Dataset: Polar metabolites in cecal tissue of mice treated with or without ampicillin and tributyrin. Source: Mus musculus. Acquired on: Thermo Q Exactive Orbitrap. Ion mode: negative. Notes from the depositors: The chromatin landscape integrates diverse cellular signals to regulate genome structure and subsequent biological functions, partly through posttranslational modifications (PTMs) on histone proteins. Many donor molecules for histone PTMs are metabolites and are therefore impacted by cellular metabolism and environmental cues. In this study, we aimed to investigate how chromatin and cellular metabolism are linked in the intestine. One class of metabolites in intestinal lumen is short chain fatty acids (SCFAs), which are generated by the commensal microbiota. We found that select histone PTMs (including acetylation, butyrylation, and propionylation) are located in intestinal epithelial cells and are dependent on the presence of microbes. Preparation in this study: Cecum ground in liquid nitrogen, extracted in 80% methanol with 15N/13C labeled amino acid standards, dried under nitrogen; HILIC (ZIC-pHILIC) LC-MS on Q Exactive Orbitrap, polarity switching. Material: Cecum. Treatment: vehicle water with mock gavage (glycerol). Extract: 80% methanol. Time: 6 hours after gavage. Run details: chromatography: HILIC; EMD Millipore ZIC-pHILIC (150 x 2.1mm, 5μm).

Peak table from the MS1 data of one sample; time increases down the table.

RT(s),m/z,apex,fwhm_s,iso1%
156,439.285,4.8e4,13,-
156,495.278,3.7e4,18,-
156,823.531,3.3e4,14,-
156,851.527,2.7e4,11,-
157,157.052,2.7e5,13,-
157,172.063,1.4e5,13,-
157,116.025,1.2e5,13,-
157,175.062,9.7e4,14,-
157,135.945,8.3e4,43,-
157,123.068,5.8e4,11,-
157,240.994,5.7e4,9,-
157,173.047,5.4e4,20,-
157,119.061,5.1e4,13,-
157,119.025,4.8e4,14,-
157,110.044,4.7e4,20,-
157,209.095,4.6e4,9,-
157,120.020,4.5e4,14,-
157,203.093,2.8e4,7,-
158,871.656,1.0e5,20,-
158,585.329,2.8e4,13,-
159,187.007,2.2e5,13,-
159,187.134,2.1e5,9,-
159,202.054,2.0e5,7,-
159,241.087,1.4e5,13,-
159,61.008,1.1e5,11,-
159,199.043,1.1e5,9,-
159,239.140,1.1e5,29,-
159,152.035,8.8e4,11,-
159,243.196,7.0e4,11,-
159,164.978,4.4e4,11,-
159,270.171,3.0e4,7,-
160,761.517,2.3e5,22,-
160,496.274,2.0e5,23,36
160,505.354,1.8e5,22,-
160,746.556,1.5e5,18,-
160,858.678,1.1e5,18,35
160,873.670,7.3e4,20,-
160,515.304,5.3e4,20,-
160,499.307,4.1e4,22,-
160,517.299,3.8e4,13,-
160,668.537,3.7e4,11,-
160,648.425,3.6e4,14,-
160,551.268,3.2e4,11,-
161,305.176,2.2e5,13,19
161,135.045,1.4e5,11,-
161,153.019,6.0e4,14,-
161,260.108,4.9e4,18,-
161,60.931,3.2e4,11,-
161,194.989,3.0e4,9,-
161,257.082,2.7e4,9,-
161,319.155,2.7e4,9,-
161,469.365,1.8e5,13,33
161,773.582,1.6e5,18,38
161,782.501,1.5e5,25,-
161,687.544,1.4e5,16,-
161,856.662,1.3e5,23,-
161,642.487,1.1e5,13,-
161,801.614,7.3e4,18,-
161,481.353,5.9e4,16,-
161,829.643,4.9e4,18,-
161,441.322,4.1e4,7,-
161,696.469,3.6e4,7,-
161,614.455,3.5e4,11,-
161,644.501,3.4e4,7,-
161,451.255,3.1e4,7,-
163,274.124,2.8e5,13,12
163,155.108,1.2e5,14,-
163,315.197,8.2e4,18,-
163,136.017,7.1e4,9,-
163,235.121,4.8e4,16,-
163,241.181,3.7e4,13,-
163,94.995,3.3e4,18,-
163,857.675,2.2e5,25,-
163,805.504,1.8e5,14,-
163,775.597,1.8e5,20,43
163,545.315,6.9e4,14,-
163,713.576,6.0e4,13,-
163,696.567,5.5e4,14,-
163,583.256,5.2e4,11,-
163,701.561,4.6e4,11,-
163,874.674,4.4e4,11,-
163,755.579,4.2e4,11,-
163,483.223,3.2e4,11,-
163,866.592,3.2e4,7,-
165,143.071,1.7e5,16,-
165,150.056,1.5e5,9,-
165,144.992,1.4e5,9,-
165,144.046,1.2e5,9,-
165,122.036,1.1e5,7,-
165,321.207,6.7e4,11,-
165,335.186,3.5e4,9,-
165,108.046,3.5e4,9,-
165,103.040,3.3e4,14,-
165,285.134,3.3e4,16,-
165,237.080,2.9e4,7,-
165,317.212,2.8e4,13,-
165,781.503,2.2e5,13,-
165,833.609,1.9e5,9,-
165,733.549,1.6e5,14,39
165,761.548,1.2e5,13,-
